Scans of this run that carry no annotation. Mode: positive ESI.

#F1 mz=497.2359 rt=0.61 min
437.232 8
438.240 3
495.240 59
497.235 100

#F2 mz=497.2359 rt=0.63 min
437.232 12
495.241 100
497.237 68

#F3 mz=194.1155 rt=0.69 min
101.010 15
111.056 5
120.079 11
121.094 8
122.039 11
133.052 11
133.099 10
135.114 10
147.088 16
149.102 7
153.089 9
164.947 11
170.995 8
176.135 7
177.052 6
182.976 9
188.985 7
194.115 100

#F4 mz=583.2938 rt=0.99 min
196.991 1
223.151 2
245.111 2
252.105 2
266.031 3
311.221 2
345.138 1
349.305 1
392.397 2
435.234 1
455.761 2
466.751 1
490.458 2
496.800 1
504.359 1
507.055 2
525.288 16
526.295 4
547.222 2
563.825 1
580.038 1
583.293 100

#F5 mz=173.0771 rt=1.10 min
84.082 17
84.959 26
86.956 17
90.907 16
102.950 12
104.012 11
107.951 17
114.009 21
116.003 12
126.086 13
130.967 11
131.928 6
132.000 15
145.075 16
148.976 27
149.940 23
150.015 100
150.084 33
154.079 14
167.956 38
173.079 93

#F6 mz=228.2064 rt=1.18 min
89.938 14
95.082 18
108.959 11
114.988 11
116.004 12
125.964 9
128.942 11
133.972 9
145.927 11
146.959 15
148.978 8
153.958 14
156.139 13
163.942 66
175.022 9
181.951 78
182.948 10
200.994 11
204.967 100
215.138 17
220.155 9
224.061 14

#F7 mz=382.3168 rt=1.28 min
75.091 3
85.068 2
87.042 2
109.101 2
129.052 3
155.016 2
156.138 31
164.069 6
173.999 2
183.149 100
184.150 18
193.159 3
199.126 7
219.180 2
226.097 2
226.168 3
230.984 2
252.084 3
291.044 2
291.093 2
293.196 4
372.418 3

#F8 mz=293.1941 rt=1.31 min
84.081 14
102.946 13
156.136 14
175.067 19
189.117 15
194.142 17
197.067 15
207.093 13
211.128 100
211.857 12
229.969 16
230.108 30
239.107 24
244.049 13
244.088 13
248.113 37
268.907 17
275.087 15
276.135 14
280.194 19
285.057 13
291.230 14

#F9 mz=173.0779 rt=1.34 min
82.067 16
84.083 26
84.958 15
88.012 15
90.901 19
97.993 26
108.911 14
111.069 15
122.021 50
131.930 11
145.078 100
148.978 9
149.946 11
150.016 85
154.084 18
155.975 19
158.972 12
161.082 8
167.943 8
173.077 83

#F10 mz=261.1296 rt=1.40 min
121.104 5
123.127 13
157.046 7
158.115 8
170.025 10
179.972 7
200.116 10
216.033 8
219.057 4
219.877 4
236.957 8
256.960 11
261.130 100

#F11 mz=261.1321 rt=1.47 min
95.087 10
110.976 17
170.021 9
200.106 14
200.996 10
202.086 16
219.942 11
226.182 13
228.837 8
229.038 20
236.930 13
239.014 11
243.043 11
255.919 13
256.020 5
261.134 100

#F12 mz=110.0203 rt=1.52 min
78.000 8
82.994 3
86.004 11
86.917 3
86.962 3
87.004 100
88.004 2
95.010 7
95.917 4
96.009 80
96.133 3
97.010 4
97.125 5
97.933 3
99.947 12
102.098 2
105.015 8
106.015 2

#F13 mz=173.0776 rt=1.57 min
88.013 7
89.939 7
90.904 15
97.991 10
101.984 7
104.007 15
125.987 8
126.995 5
130.047 13
132.002 7
141.956 6
145.078 12
148.973 27
149.940 27
150.010 13
150.994 9
153.961 9
167.973 12
173.078 100

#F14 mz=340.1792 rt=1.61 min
89.061 4
119.002 4
120.014 7
155.099 4
173.999 4
177.109 5
189.082 4
189.865 4
193.121 4
212.074 4
217.165 6
219.112 3
232.051 5
235.004 4
236.910 4
245.070 4
246.173 4
251.084 4
292.006 5
306.990 5
325.214 4
340.177 100

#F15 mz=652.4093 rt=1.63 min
89.060 41
91.063 9
103.037 14
131.072 15
133.088 63
165.205 9
175.088 10
177.112 61
199.972 9
223.060 9
305.121 12
311.205 9
327.204 14
513.621 12
567.423 9
592.402 13
593.139 9
617.337 10
619.254 9
635.386 100
636.410 8
652.413 87

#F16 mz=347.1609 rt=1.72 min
81.068 10
119.085 8
125.077 8
127.109 8
138.031 9
148.074 8
169.103 10
177.116 9
182.050 13
204.061 8
227.094 14
253.940 8
254.087 9
266.202 9
270.866 9
284.271 15
301.887 8
332.960 11
337.093 8
339.177 14
345.186 52
347.158 100

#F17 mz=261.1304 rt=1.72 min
89.058 14
132.977 15
133.025 11
176.994 8
181.068 11
187.933 8
198.101 15
209.114 11
210.897 6
214.929 9
217.080 9
237.030 12
239.023 13
254.955 8
261.127 100

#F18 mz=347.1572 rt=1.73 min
114.089 6
133.026 8
148.039 11
148.067 7
175.099 7
177.111 15
178.090 6
181.097 7
182.160 6
204.053 6
210.086 12
228.007 7
239.135 8
241.128 7
251.072 9
273.169 18
284.200 8
305.106 7
330.390 7
341.330 6
345.156 9
347.157 100

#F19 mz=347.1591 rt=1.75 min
116.963 15
127.097 20
133.084 13
134.033 20
148.066 12
154.066 22
177.109 11
204.053 15
204.891 11
214.930 13
226.007 10
228.880 11
228.910 20
273.165 19
293.209 18
308.363 13
313.079 19
314.660 11
324.898 10
341.831 14
345.187 64
347.160 100

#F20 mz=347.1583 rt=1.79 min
121.098 11
173.983 13
199.162 11
204.056 16
206.868 11
214.994 9
217.040 12
225.029 11
231.033 14
238.953 15
241.862 9
270.946 15
273.167 22
274.128 11
283.904 22
284.268 15
288.240 15
289.037 12
301.132 12
320.872 10
345.187 91
347.161 100

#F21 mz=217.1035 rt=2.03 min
91.055 6
109.101 9
110.071 6
112.006 6
124.016 11
128.944 7
130.065 13
133.921 8
147.082 14
147.998 13
169.961 11
175.088 6
180.946 9
185.903 6
186.962 11
188.928 8
194.942 9
196.049 10
199.081 14
200.201 7
212.946 12
217.104 100

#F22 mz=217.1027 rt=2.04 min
87.043 8
100.038 11
130.063 6
133.928 12
136.126 9
146.959 9
154.940 5
157.077 5
171.970 5
172.944 4
187.919 10
193.964 11
194.198 8
200.082 11
217.105 100

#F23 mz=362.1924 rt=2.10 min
89.057 3
133.088 9
144.079 4
151.080 4
157.026 4
177.111 6
181.036 3
188.087 4
201.085 3
207.113 3
216.103 3
219.048 3
226.041 5
252.081 5
255.242 3
283.178 6
304.931 4
315.039 4
355.031 3
359.685 6
360.187 4
362.193 100

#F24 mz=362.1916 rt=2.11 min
86.098 1
87.042 2
89.058 3
102.068 4
133.083 4
142.088 1
166.088 3
175.095 1
188.106 3
200.124 3
215.087 2
231.084 2
239.208 2
257.043 1
258.169 2
268.088 2
333.040 2
351.199 1
359.694 2
360.182 3
360.688 2
362.193 100

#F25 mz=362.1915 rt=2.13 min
79.053 2
89.061 12
107.067 3
133.087 10
144.076 2
155.100 2
161.090 2
177.111 3
197.070 2
229.123 2
236.089 2
237.085 2
283.970 3
287.105 2
307.125 2
333.011 2
334.231 2
339.220 2
343.053 2
360.192 3
360.237 2
362.192 100

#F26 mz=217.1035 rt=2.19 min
96.940 10
113.961 10
119.996 7
140.945 6
144.101 8
151.939 34
152.950 6
157.024 10
172.132 9
173.067 4
175.972 13
188.085 13
191.105 8
192.956 8
194.057 14
194.987 6
195.017 9
198.184 11
199.149 12
217.104 100

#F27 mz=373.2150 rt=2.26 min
89.059 100
120.068 17
124.083 13
129.059 17
133.087 68
140.066 10
144.078 82
147.066 19
155.069 11
164.082 10
168.100 12
177.113 62
185.087 11
191.150 11
195.124 12
229.075 12
229.152 12
251.199 12
310.199 11
317.871 11
337.127 11
371.237 17

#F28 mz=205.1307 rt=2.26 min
91.056 13
114.970 13
115.053 16
125.960 9
142.074 10
145.923 10
146.057 14
158.111 13
170.071 19
171.029 8
178.116 27
179.123 11
181.953 9
188.070 13
196.127 17
197.091 18
198.996 11
202.089 16
205.128 100

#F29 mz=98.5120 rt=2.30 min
86.004 13
87.004 14
87.031 18
96.009 100

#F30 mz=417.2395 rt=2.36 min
87.043 10
89.059 100
90.063 16
107.073 9
130.074 8
133.085 83
134.086 11
144.078 73
146.092 11
155.097 17
166.093 23
177.114 40
188.100 12
210.118 16
221.138 11
239.147 8
283.172 13
297.134 9
309.181 8
332.060 8
393.073 10
394.074 8

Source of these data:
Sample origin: Homo sapiens
Instrument: maXis
Extract: 90% ethanol
Method: RP C18 LC-MS/MS positive, maXis qTOF
Material: feces (swab extract)
Study: AMG 500 antibiotics 09222016
Accession: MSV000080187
